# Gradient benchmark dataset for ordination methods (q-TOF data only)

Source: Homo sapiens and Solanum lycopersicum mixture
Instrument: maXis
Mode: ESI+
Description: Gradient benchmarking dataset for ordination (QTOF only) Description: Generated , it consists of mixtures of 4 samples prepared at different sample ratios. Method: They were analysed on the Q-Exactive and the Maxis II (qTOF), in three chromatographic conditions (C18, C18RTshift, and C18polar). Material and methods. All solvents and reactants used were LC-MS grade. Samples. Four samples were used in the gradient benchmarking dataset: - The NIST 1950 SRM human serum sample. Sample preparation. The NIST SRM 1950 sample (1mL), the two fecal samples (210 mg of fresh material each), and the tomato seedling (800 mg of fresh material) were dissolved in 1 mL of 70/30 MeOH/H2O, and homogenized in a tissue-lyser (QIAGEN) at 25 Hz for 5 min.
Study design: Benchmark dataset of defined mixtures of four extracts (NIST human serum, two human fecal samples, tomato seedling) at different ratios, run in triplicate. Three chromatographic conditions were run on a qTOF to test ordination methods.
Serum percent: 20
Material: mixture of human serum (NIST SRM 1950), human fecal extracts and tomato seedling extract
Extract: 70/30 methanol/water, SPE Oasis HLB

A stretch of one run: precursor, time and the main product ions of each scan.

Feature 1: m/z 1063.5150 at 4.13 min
(607.347, 139) | (447.306, 44) | (446.298, 276) | (445.295, 1000) | (427.283, 150) | (331.226, 155) | (325.114, 91) | (295.103, 147) | (163.058, 107) | (145.049, 93) | (133.049, 41).

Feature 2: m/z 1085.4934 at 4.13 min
(765.125, 274) | (553.153, 267) | (445.301, 574) | (292.102, 291) | (204.087, 341) | (197.052, 291) | (189.083, 358) | (181.109, 260) | (173.084, 456) | (155.067, 1000) | (137.064, 280) | (129.101, 345).

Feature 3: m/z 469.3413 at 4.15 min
(405.314, 705) | (213.163, 591) | (203.144, 616) | (201.163, 881) | (199.148, 830) | (189.162, 485) | (187.148, 1000) | (185.132, 452) | (173.132, 679) | (159.116, 556) | (145.100, 555) | (133.101, 577) | (121.100, 504) | (119.085, 513).

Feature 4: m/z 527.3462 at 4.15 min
(473.321, 639) | (300.146, 503) | (271.216, 561) | (245.104, 516) | (236.088, 523) | (209.079, 729) | (207.111, 807) | (200.151, 581) | (189.154, 529) | (185.134, 852) | (137.059, 568) | (123.040, 645) | (115.074, 1000) | (114.094, 716).

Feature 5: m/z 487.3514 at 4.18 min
(470.330, 96) | (429.320, 312) | (428.316, 1000) | (411.308, 86) | (410.305, 381) | (382.286, 56) | (381.279, 310) | (272.209, 133) | (271.206, 590) | (253.199, 47) | (178.121, 73) | (173.132, 47) | (165.091, 123) | (161.133, 203).

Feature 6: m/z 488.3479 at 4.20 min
(471.333, 49) | (470.326, 119) | (429.319, 291) | (428.316, 1000) | (411.307, 113) | (410.305, 331) | (382.283, 86) | (381.279, 316) | (272.209, 126) | (271.206, 729) | (165.090, 69) | (161.132, 238) | (161.096, 76) | (121.064, 62).

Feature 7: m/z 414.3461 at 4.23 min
(397.334, 246) | (396.326, 774) | (271.206, 618) | (254.198, 168) | (253.194, 1000) | (211.146, 115) | (175.113, 206) | (159.116, 321) | (157.101, 403) | (147.118, 129) | (145.101, 126) | (133.101, 136) | (109.101, 116) | (107.084, 120).

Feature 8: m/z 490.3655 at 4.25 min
(472.340, 117) | (431.334, 302) | (430.331, 1000) | (428.313, 201) | (413.324, 105) | (412.321, 350) | (383.295, 281) | (274.225, 132) | (273.221, 531) | (271.201, 110) | (256.215, 83) | (255.213, 380) | (165.092, 99) | (161.131, 84).

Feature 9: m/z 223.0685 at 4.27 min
(214.992, 127) | (210.007, 132) | (209.012, 1000) | (208.034, 180) | (207.032, 615) | (196.973, 114) | (192.994, 189) | (192.001, 165) | (191.001, 670) | (190.970, 122) | (171.012, 137) | (169.037, 247) | (167.996, 108) | (157.019, 120).

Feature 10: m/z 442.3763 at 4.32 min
(436.339, 497) | (316.170, 873) | (315.173, 733) | (302.167, 509) | (288.174, 527) | (287.175, 1000) | (221.112, 654) | (191.102, 679) | (155.086, 467) | (149.103, 594) | (102.039, 509).

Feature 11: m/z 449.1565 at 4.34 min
(364.099, 50) | (319.068, 86) | (318.050, 163) | (305.209, 47) | (288.024, 222) | (287.033, 129) | (286.026, 1000) | (259.034, 57) | (258.035, 134) | (251.056, 51) | (175.113, 55) | (173.129, 73) | (147.115, 49) | (107.052, 68).

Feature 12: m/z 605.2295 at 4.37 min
(482.140, 57) | (481.135, 292) | (480.127, 1000) | (480.069, 66) | (479.952, 42) | (479.125, 97) | (478.109, 52) | (406.098, 85) | (315.048, 167) | (126.090, 53).

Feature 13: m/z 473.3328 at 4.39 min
(457.360, 236) | (456.349, 197) | (415.338, 259) | (414.338, 1000) | (397.325, 169) | (396.326, 222) | (385.308, 249) | (273.220, 876) | (255.210, 314) | (206.026, 210) | (185.102, 205) | (161.139, 164) | (161.112, 182) | (149.095, 494).

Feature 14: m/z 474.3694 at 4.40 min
(456.348, 137) | (415.339, 265) | (414.336, 905) | (396.326, 173) | (386.312, 89) | (385.313, 278) | (274.227, 258) | (273.222, 1000) | (255.212, 270) | (163.111, 96) | (161.132, 188) | (149.096, 196) | (133.100, 59) | (131.085, 73).

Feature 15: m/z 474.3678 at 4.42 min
(456.348, 107) | (415.341, 197) | (414.336, 860) | (397.322, 51) | (396.327, 173) | (386.314, 63) | (385.310, 226) | (274.225, 204) | (273.222, 1000) | (255.211, 273) | (163.112, 107) | (161.132, 265) | (149.096, 177) | (147.116, 49).

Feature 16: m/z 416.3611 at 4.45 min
(399.345, 253) | (398.342, 941) | (274.225, 171) | (273.221, 1000) | (256.215, 134) | (255.211, 751) | (173.131, 67) | (162.136, 117) | (161.132, 916) | (159.116, 112) | (147.115, 143) | (126.127, 95) | (124.111, 76) | (114.090, 76).

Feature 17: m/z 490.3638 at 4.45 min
(472.342, 151) | (431.335, 289) | (430.332, 1000) | (413.325, 108) | (412.320, 291) | (384.298, 91) | (383.295, 286) | (274.226, 95) | (273.221, 503) | (256.215, 68) | (255.211, 331) | (165.090, 67) | (161.132, 93) | (161.097, 63).

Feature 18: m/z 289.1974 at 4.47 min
(260.148, 182) | (259.179, 264) | (259.145, 327) | (258.171, 935) | (257.166, 448) | (243.148, 930) | (242.144, 179) | (231.147, 356) | (229.136, 233) | (228.126, 1000) | (227.119, 161) | (215.119, 158) | (213.101, 447) | (199.087, 611).

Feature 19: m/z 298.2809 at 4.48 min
(215.070, 91) | (197.058, 176) | (187.074, 117) | (169.063, 1000) | (147.044, 78) | (142.069, 46) | (141.070, 613) | (138.088, 81) | (131.048, 74) | (112.074, 98) | (107.082, 53) | (105.073, 46) | (103.056, 125) | (95.087, 73).

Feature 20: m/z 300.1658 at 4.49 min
(215.069, 170) | (197.061, 322) | (187.075, 224) | (170.068, 129) | (169.065, 1000) | (164.105, 102) | (147.121, 82) | (141.067, 678) | (138.090, 107) | (131.047, 121) | (123.042, 68) | (112.076, 99) | (105.069, 92) | (103.053, 98).

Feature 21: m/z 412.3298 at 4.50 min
(410.261, 158) | (395.311, 684) | (394.308, 651) | (269.189, 1000) | (251.181, 230) | (187.110, 155) | (175.113, 329) | (171.119, 178) | (161.129, 291) | (149.133, 310) | (147.077, 146) | (145.101, 152) | (107.081, 186) | (93.070, 168).

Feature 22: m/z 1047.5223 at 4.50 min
(592.358, 93) | (591.351, 260) | (431.314, 56) | (430.302, 247) | (429.300, 1000) | (412.292, 48) | (411.286, 154) | (316.241, 59) | (315.231, 164) | (297.219, 54) | (295.102, 72) | (163.059, 79) | (155.073, 51) | (145.048, 62).

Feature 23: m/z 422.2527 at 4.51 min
(293.190, 57) | (181.102, 41) | (180.102, 383) | (168.103, 441) | (150.092, 42) | (131.067, 94) | (130.065, 1000) | (108.079, 77).

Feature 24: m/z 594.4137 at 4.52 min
(307.157, 178) | (306.154, 1000) | (305.141, 128) | (304.140, 412) | (288.140, 108) | (159.122, 48) | (149.132, 51) | (144.103, 222) | (135.115, 111) | (133.100, 74) | (107.085, 167) | (95.078, 82) | (91.052, 47) | (84.077, 73).

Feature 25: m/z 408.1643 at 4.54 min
(309.087, 197) | (282.096, 52) | (281.090, 291) | (264.083, 144) | (263.082, 1000) | (206.083, 72).

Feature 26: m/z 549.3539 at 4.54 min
(547.356, 194) | (547.331, 173) | (494.006, 133) | (425.261, 297) | (424.259, 1000) | (321.136, 72) | (302.200, 74) | (301.191, 193) | (300.181, 800) | (299.176, 348) | (286.178, 92) | (285.164, 137) | (257.165, 479) | (245.160, 182).

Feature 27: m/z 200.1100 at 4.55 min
(200.107, 301) | (185.080, 73) | (167.069, 54) | (110.051, 121) | (109.051, 1000) | (108.044, 159) | (107.073, 128) | (106.064, 153).

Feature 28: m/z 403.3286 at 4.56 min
(401.361, 1000) | (400.359, 496) | (386.314, 128) | (385.309, 330) | (255.210, 126) | (253.193, 220) | (239.178, 180) | (227.178, 170) | (213.163, 131) | (211.147, 122) | (199.146, 172) | (161.131, 127) | (159.121, 131) | (145.103, 172).

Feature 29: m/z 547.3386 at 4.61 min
(424.251, 42) | (423.246, 273) | (422.244, 1000) | (256.153, 72) | (255.150, 365).

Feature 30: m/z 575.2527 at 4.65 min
(575.248, 84) | (451.154, 250) | (450.156, 1000) | (337.208, 48) | (331.099, 176) | (330.097, 733) | (312.085, 102) | (304.113, 43) | (258.119, 43) | (147.046, 54).

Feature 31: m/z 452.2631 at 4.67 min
(339.229, 45) | (325.151, 59) | (320.257, 52) | (180.102, 219) | (168.101, 142) | (161.080, 182) | (160.075, 1000) | (159.116, 77) | (158.074, 54) | (149.125, 41) | (132.080, 54) | (130.068, 63) | (125.093, 40) | (95.050, 52).

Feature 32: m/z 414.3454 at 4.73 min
(398.332, 64) | (397.331, 239) | (396.326, 723) | (273.218, 91) | (272.211, 220) | (271.206, 1000) | (253.197, 137) | (213.161, 66) | (162.134, 105) | (161.132, 946) | (159.118, 86) | (126.129, 120) | (124.110, 96) | (114.091, 94).

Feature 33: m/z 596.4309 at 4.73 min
(470.257, 67) | (307.158, 127) | (306.153, 1000) | (305.140, 80) | (304.140, 412) | (293.223, 60) | (246.129, 68) | (180.100, 116) | (149.130, 134) | (144.102, 225) | (138.134, 64) | (137.135, 56) | (121.100, 76) | (84.078, 90).

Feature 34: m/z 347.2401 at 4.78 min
(330.209, 239) | (287.212, 410) | (270.189, 158) | (244.205, 199) | (221.094, 589) | (219.083, 242) | (218.081, 795) | (192.064, 480) | (176.092, 197) | (175.086, 1000) | (174.055, 131) | (159.063, 205) | (149.071, 563) | (146.063, 161).

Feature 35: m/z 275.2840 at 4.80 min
(257.267, 190) | (256.263, 1000) | (230.249, 100) | (212.238, 76) | (203.940, 43) | (107.091, 42) | (106.085, 262) | (103.092, 43) | (102.088, 144) | (88.077, 160).

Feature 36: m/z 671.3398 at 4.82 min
(669.278, 223) | (645.298, 166) | (602.016, 460) | (510.277, 333) | (509.276, 1000) | (347.094, 204) | (333.129, 166) | (301.253, 189) | (181.110, 208).

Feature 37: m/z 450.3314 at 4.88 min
(415.301, 229) | (414.303, 664) | (340.271, 261) | (339.266, 626) | (321.258, 424) | (215.180, 419) | (201.165, 1000) | (189.163, 339) | (161.133, 251) | (159.119, 264) | (158.082, 236) | (145.103, 236) | (121.102, 241) | (107.084, 246).

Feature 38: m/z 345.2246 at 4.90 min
(286.200, 293) | (285.197, 1000) | (284.199, 374) | (256.264, 148) | (219.079, 156) | (206.068, 202) | (201.068, 130) | (187.084, 210) | (185.072, 159) | (184.075, 226) | (172.038, 160) | (170.063, 253) | (147.055, 263) | (146.059, 349).

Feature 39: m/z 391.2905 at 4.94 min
(355.262, 395) | (337.255, 205) | (328.272, 162) | (327.269, 525) | (309.258, 337) | (215.179, 1000) | (213.162, 206) | (201.164, 414) | (199.151, 240) | (161.129, 177) | (159.116, 236) | (147.119, 164) | (145.101, 210) | (107.085, 261).

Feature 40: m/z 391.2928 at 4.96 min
(355.263, 218) | (327.267, 483) | (309.257, 214) | (261.185, 128) | (215.180, 1000) | (213.163, 187) | (201.164, 203) | (199.149, 162) | (187.146, 144) | (161.131, 181) | (159.118, 206) | (147.116, 251) | (145.101, 157) | (107.084, 157).

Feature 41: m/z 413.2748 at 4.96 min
(411.301, 874) | (396.311, 494) | (331.217, 950) | (297.169, 595) | (271.226, 1000) | (259.196, 494) | (253.198, 671) | (247.089, 633) | (213.165, 968) | (199.030, 513) | (171.122, 671) | (159.116, 538) | (147.122, 557) | (123.039, 595).

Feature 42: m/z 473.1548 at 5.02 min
(473.148, 1000) | (471.315, 53) | (445.112, 32) | (413.088, 38) | (361.132, 59) | (254.104, 58) | (245.161, 41) | (208.053, 41) | (199.148, 35) | (185.143, 33) | (165.052, 48) | (141.064, 32) | (123.043, 52) | (101.060, 37).

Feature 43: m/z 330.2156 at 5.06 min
(328.318, 1000) | (188.163, 236) | (186.221, 103) | (185.059, 45) | (145.065, 51) | (138.091, 59) | (131.049, 69) | (123.043, 227) | (107.086, 52).

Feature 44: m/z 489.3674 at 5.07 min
(425.341, 196) | (407.334, 549) | (219.175, 407) | (206.165, 142) | (205.158, 1000) | (203.179, 214) | (201.163, 707) | (191.179, 144) | (189.165, 653) | (187.148, 327) | (177.164, 300) | (175.146, 235) | (161.133, 140) | (159.118, 213).

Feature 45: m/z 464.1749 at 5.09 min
(386.185, 399) | (332.259, 456) | (297.164, 377) | (296.155, 417) | (282.139, 685) | (272.154, 153) | (271.146, 320) | (270.141, 1000) | (268.125, 186) | (257.137, 228) | (256.122, 287) | (255.113, 278) | (201.082, 166) | (161.110, 264).

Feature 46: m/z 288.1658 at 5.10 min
(161.061, 97) | (138.089, 202) | (136.045, 41) | (135.043, 1000).

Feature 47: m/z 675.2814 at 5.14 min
(662.243, 176) | (661.242, 418) | (660.239, 1000) | (657.245, 175) | (645.239, 262) | (644.249, 243) | (643.239, 311) | (617.228, 149) | (586.237, 142) | (573.236, 148) | (557.194, 229) | (555.183, 284) | (529.197, 193) | (115.036, 134).

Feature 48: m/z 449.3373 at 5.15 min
(413.320, 115) | (413.298, 98) | (289.218, 327) | (285.220, 73) | (272.211, 230) | (271.206, 1000) | (254.195, 67) | (253.194, 360) | (174.136, 88) | (173.134, 124) | (171.118, 95) | (160.074, 119) | (147.116, 177) | (131.085, 79).

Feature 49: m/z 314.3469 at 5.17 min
(231.212, 307) | (186.223, 916) | (174.186, 1000) | (173.136, 483) | (156.172, 529) | (149.132, 651) | (145.021, 303) | (135.119, 387) | (121.101, 789) | (107.050, 322) | (95.085, 506) | (93.066, 330).

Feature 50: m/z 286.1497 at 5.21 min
(202.057, 116) | (201.054, 1000) | (173.060, 73) | (171.044, 203) | (159.045, 46) | (143.049, 204) | (135.043, 197) | (115.053, 213).

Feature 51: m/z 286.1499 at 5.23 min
(202.058, 122) | (201.054, 1000) | (173.060, 92) | (171.044, 233) | (159.043, 58) | (143.048, 246) | (135.043, 278) | (115.053, 251).

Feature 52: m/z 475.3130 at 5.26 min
(414.333, 422) | (339.228, 415) | (275.190, 457) | (273.221, 422) | (255.212, 1000) | (221.086, 381) | (201.165, 426) | (159.112, 436) | (159.090, 363) | (149.097, 543) | (147.120, 439) | (135.113, 446) | (133.101, 433) | (107.089, 405).

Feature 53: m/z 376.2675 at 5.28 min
(358.250, 88) | (303.189, 166) | (302.187, 1000) | (294.190, 74) | (293.188, 523) | (292.203, 871) | (275.176, 370) | (219.113, 90) | (218.129, 331) | (210.131, 80) | (209.128, 622) | (208.144, 138) | (126.055, 81) | (125.070, 79).

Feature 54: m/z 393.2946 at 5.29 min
(377.263, 180) | (376.259, 1000) | (302.186, 157) | (293.186, 94) | (292.201, 123) | (209.128, 87).

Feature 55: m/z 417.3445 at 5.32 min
(381.314, 531) | (255.211, 341) | (211.148, 1000) | (201.162, 350) | (199.151, 346) | (185.132, 254) | (173.134, 322) | (169.104, 344) | (161.132, 376) | (159.119, 271) | (149.131, 366) | (145.101, 264) | (129.069, 254) | (121.101, 253).

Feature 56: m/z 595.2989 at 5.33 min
(336.263, 121) | (335.259, 523) | (310.132, 48) | (309.126, 167) | (308.126, 1000).

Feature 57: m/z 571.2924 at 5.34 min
(449.253, 43) | (288.146, 50) | (287.148, 239) | (286.143, 1000) | (202.059, 133) | (201.054, 698) | (151.096, 47) | (135.044, 171).

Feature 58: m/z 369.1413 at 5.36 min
(285.112, 112) | (254.093, 63) | (253.086, 224) | (225.090, 111) | (178.058, 96) | (177.055, 1000) | (161.060, 170) | (151.075, 52) | (149.058, 99) | (146.031, 73) | (145.028, 669) | (137.058, 55) | (136.052, 75) | (117.033, 125).

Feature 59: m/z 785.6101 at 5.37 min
(415.281, 154) | (391.117, 97) | (375.288, 69) | (358.282, 258) | (357.279, 1000) | (340.271, 50) | (339.269, 212) | (321.256, 67) | (261.186, 61) | (161.135, 49).

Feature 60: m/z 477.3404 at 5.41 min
(475.306, 124) | (439.328, 51) | (417.309, 163) | (417.224, 51) | (319.139, 42) | (189.130, 63) | (163.114, 44) | (149.098, 70) | (142.068, 142) | (141.064, 1000).

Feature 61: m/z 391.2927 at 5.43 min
(355.263, 478) | (337.255, 243) | (310.262, 242) | (309.258, 1000) | (227.179, 161) | (215.180, 262) | (213.162, 219) | (201.163, 301) | (199.148, 375) | (185.133, 145) | (159.116, 179) | (149.131, 190) | (147.116, 150) | (145.101, 669).

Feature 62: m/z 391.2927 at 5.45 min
(355.263, 421) | (337.253, 215) | (310.261, 208) | (309.258, 1000) | (227.180, 174) | (215.179, 295) | (213.163, 244) | (201.164, 260) | (199.148, 380) | (159.116, 174) | (149.132, 263) | (147.116, 190) | (145.100, 712) | (133.100, 131).

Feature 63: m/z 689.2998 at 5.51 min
(672.280, 369) | (671.264, 667) | (660.246, 276) | (659.264, 594) | (658.260, 1000) | (657.254, 438) | (631.240, 166) | (630.232, 304) | (563.259, 153) | (557.177, 138) | (556.189, 148) | (540.015, 202) | (497.186, 136) | (232.102, 171).

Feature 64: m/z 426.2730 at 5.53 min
(286.258, 63) | (285.242, 1000) | (254.242, 165) | (229.216, 122) | (209.075, 59) | (187.108, 50) | (163.149, 72) | (161.136, 123) | (155.012, 59) | (149.095, 233) | (135.116, 50) | (123.047, 53) | (109.100, 73) | (107.084, 56).

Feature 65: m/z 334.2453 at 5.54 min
(249.144, 72) | (224.204, 161) | (210.187, 45) | (182.153, 50) | (163.076, 59) | (149.079, 46) | (149.060, 82) | (142.124, 49) | (137.060, 58) | (124.044, 108) | (123.044, 1000) | (112.073, 139) | (86.094, 336) | (84.069, 45).

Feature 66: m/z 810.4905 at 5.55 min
(373.130, 75) | (372.130, 300) | (355.120, 229) | (354.117, 1000) | (261.188, 124) | (247.169, 61) | (205.196, 201) | (196.096, 329) | (191.180, 70) | (178.089, 158) | (177.165, 81) | (151.074, 91) | (135.113, 76) | (129.103, 85).

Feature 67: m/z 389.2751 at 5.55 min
(355.264, 291) | (327.265, 337) | (325.252, 615) | (309.256, 256) | (307.242, 364) | (229.160, 239) | (215.179, 427) | (213.165, 401) | (199.147, 562) | (161.131, 399) | (159.118, 264) | (147.116, 1000) | (145.100, 581) | (105.068, 244).

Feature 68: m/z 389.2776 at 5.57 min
(353.248, 251) | (326.257, 184) | (325.252, 961) | (307.242, 294) | (213.165, 393) | (211.148, 245) | (199.149, 353) | (197.133, 238) | (161.132, 152) | (159.118, 212) | (157.101, 180) | (147.116, 1000) | (145.100, 500) | (133.100, 168).

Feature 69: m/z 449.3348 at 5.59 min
(317.247, 388) | (306.219, 311) | (305.211, 1000) | (299.233, 164) | (287.203, 305) | (281.225, 262) | (199.148, 137) | (189.163, 357) | (177.089, 186) | (175.146, 222) | (161.132, 147) | (147.116, 148) | (137.059, 328) | (123.079, 157).

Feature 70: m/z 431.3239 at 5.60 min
(413.304, 308) | (395.296, 1000) | (377.285, 439) | (313.217, 316) | (287.201, 388) | (269.190, 506) | (251.179, 492) | (235.173, 304) | (225.167, 377) | (209.132, 273) | (183.117, 297) | (159.115, 297) | (145.099, 549) | (133.064, 632).

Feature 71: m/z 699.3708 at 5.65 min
(696.362, 55) | (539.304, 57) | (538.307, 301) | (537.302, 1000) | (455.111, 47) | (437.191, 72) | (421.128, 75) | (413.264, 45) | (365.107, 158) | (358.666, 103) | (358.164, 228) | (347.098, 104) | (277.135, 85) | (228.057, 69).

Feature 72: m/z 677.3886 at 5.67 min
(353.267, 147) | (335.257, 178) | (279.232, 81) | (262.225, 166) | (261.221, 1000) | (243.211, 248) | (187.149, 105) | (173.133, 117) | (163.149, 79) | (159.116, 91) | (149.133, 105) | (135.116, 138) | (131.087, 86) | (121.100, 122).

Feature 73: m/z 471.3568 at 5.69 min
(247.170, 162) | (205.159, 764) | (201.165, 1000) | (189.162, 381) | (187.148, 350) | (177.162, 162) | (175.147, 177) | (173.135, 170) | (163.148, 148) | (161.131, 153) | (159.117, 178) | (147.115, 153) | (133.099, 145) | (119.086, 202).

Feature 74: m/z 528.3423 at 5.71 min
(493.318, 314) | (492.310, 1000) | (339.267, 759) | (321.259, 462) | (236.093, 842) | (229.159, 371) | (218.081, 344) | (215.179, 515) | (211.148, 402) | (201.162, 297) | (185.131, 299) | (161.134, 355) | (154.049, 332) | (149.132, 298).

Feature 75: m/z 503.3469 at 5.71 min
(439.328, 182) | (393.323, 160) | (207.136, 144) | (204.181, 260) | (203.179, 1000) | (203.142, 121) | (191.141, 113) | (189.162, 209) | (187.150, 185) | (177.165, 218) | (175.146, 186) | (173.132, 230) | (163.145, 158) | (119.084, 139).

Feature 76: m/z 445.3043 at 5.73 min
(428.288, 348) | (427.284, 1000) | (409.274, 490) | (331.227, 286) | (301.180, 237) | (283.169, 202) | (265.159, 251) | (245.154, 216) | (227.143, 317) | (183.135, 176) | (181.120, 198) | (173.096, 284) | (165.127, 222) | (121.063, 182).

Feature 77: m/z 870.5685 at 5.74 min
(445.294, 68) | (427.265, 108) | (426.262, 375) | (408.250, 197) | (365.208, 77) | (286.247, 149) | (285.243, 1000) | (216.064, 69).

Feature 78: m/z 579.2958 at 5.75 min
(354.274, 72) | (353.269, 196) | (335.259, 131) | (262.225, 199) | (261.221, 1000) | (243.211, 344) | (187.149, 97) | (173.133, 69) | (163.148, 91) | (159.117, 77) | (149.133, 114) | (135.116, 88) | (121.099, 71) | (109.100, 69).

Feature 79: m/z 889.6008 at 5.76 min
(447.300, 59) | (446.297, 218) | (445.294, 1000) | (428.289, 70) | (427.283, 218) | (409.274, 52) | (332.231, 57) | (331.227, 203) | (313.214, 46) | (301.184, 41) | (295.200, 56).

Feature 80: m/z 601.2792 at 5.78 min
(601.276, 88) | (417.259, 65) | (376.252, 226) | (375.250, 1000) | (341.049, 63) | (249.002, 181) | (230.996, 65) | (115.033, 46).

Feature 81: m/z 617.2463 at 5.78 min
(599.219, 159) | (558.011, 132) | (540.004, 231) | (477.990, 123) | (391.218, 200) | (375.025, 253) | (335.190, 576) | (317.172, 199) | (300.991, 1000) | (282.981, 887) | (264.970, 379) | (240.971, 161) | (219.017, 158) | (162.994, 134).

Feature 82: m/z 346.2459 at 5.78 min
(203.110, 60) | (177.098, 102) | (177.054, 78) | (167.082, 57) | (163.074, 112) | (159.078, 85) | (149.057, 287) | (149.016, 97) | (143.082, 74) | (124.047, 102) | (123.043, 1000) | (108.051, 55) | (107.047, 76).

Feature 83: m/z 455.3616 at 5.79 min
(286.243, 108) | (285.243, 1000) | (219.140, 100) | (203.175, 102) | (201.162, 140) | (199.152, 82) | (191.178, 136) | (189.165, 133) | (187.146, 183) | (173.132, 100) | (159.115, 83) | (155.009, 134) | (147.117, 82) | (119.086, 85).

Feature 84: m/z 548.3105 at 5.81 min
(546.350, 90) | (532.292, 108) | (531.292, 512) | (530.290, 1000) | (513.278, 106) | (512.286, 161) | (494.001, 95) | (449.248, 108) | (259.159, 99) | (184.073, 189) | (180.101, 178) | (145.102, 175) | (86.094, 89) | (85.030, 90).

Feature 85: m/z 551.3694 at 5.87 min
(549.301, 48) | (426.280, 88) | (301.194, 57) | (260.187, 68) | (259.183, 252) | (252.156, 52) | (181.103, 95) | (180.101, 1000) | (165.089, 52) | (138.091, 42) | (136.111, 499) | (134.092, 43).

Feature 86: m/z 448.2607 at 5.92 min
(402.249, 290) | (389.235, 114) | (388.228, 154) | (342.227, 112) | (192.031, 151) | (171.118, 151) | (169.103, 130) | (159.116, 105) | (157.103, 188) | (145.101, 99) | (137.058, 107) | (132.010, 1000) | (131.086, 223) | (116.072, 117).

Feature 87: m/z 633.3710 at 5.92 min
(411.258, 350) | (274.107, 1000) | (173.132, 426) | (169.104, 361) | (159.120, 466) | (157.099, 455) | (148.099, 455) | (145.100, 347) | (144.102, 784) | (131.084, 663) | (130.085, 503) | (123.116, 347) | (122.026, 471) | (91.052, 792).

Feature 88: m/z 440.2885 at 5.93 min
(438.279, 61) | (437.286, 127) | (339.219, 58) | (300.260, 116) | (299.258, 1000) | (268.263, 98) | (243.235, 95) | (199.148, 56) | (165.092, 55) | (145.100, 46) | (114.067, 52) | (110.103, 58) | (98.983, 55) | (95.086, 77).

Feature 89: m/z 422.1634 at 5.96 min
(344.176, 115) | (342.161, 94) | (285.159, 46) | (284.156, 239) | (271.143, 172) | (270.140, 1000) | (257.132, 51) | (256.125, 95) | (242.109, 74).

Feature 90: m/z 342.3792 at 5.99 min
(340.220, 178) | (243.086, 174) | (202.215, 739) | (193.048, 218) | (187.225, 201) | (186.222, 1000) | (184.205, 408) | (176.899, 165) | (118.057, 163) | (109.101, 201).

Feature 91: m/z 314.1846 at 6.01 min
(314.180, 93) | (221.922, 45) | (188.073, 44) | (162.056, 53) | (161.061, 222) | (139.096, 58) | (138.090, 172) | (135.042, 92) | (132.053, 104) | (131.049, 1000) | (129.072, 41) | (112.070, 64) | (103.053, 272).
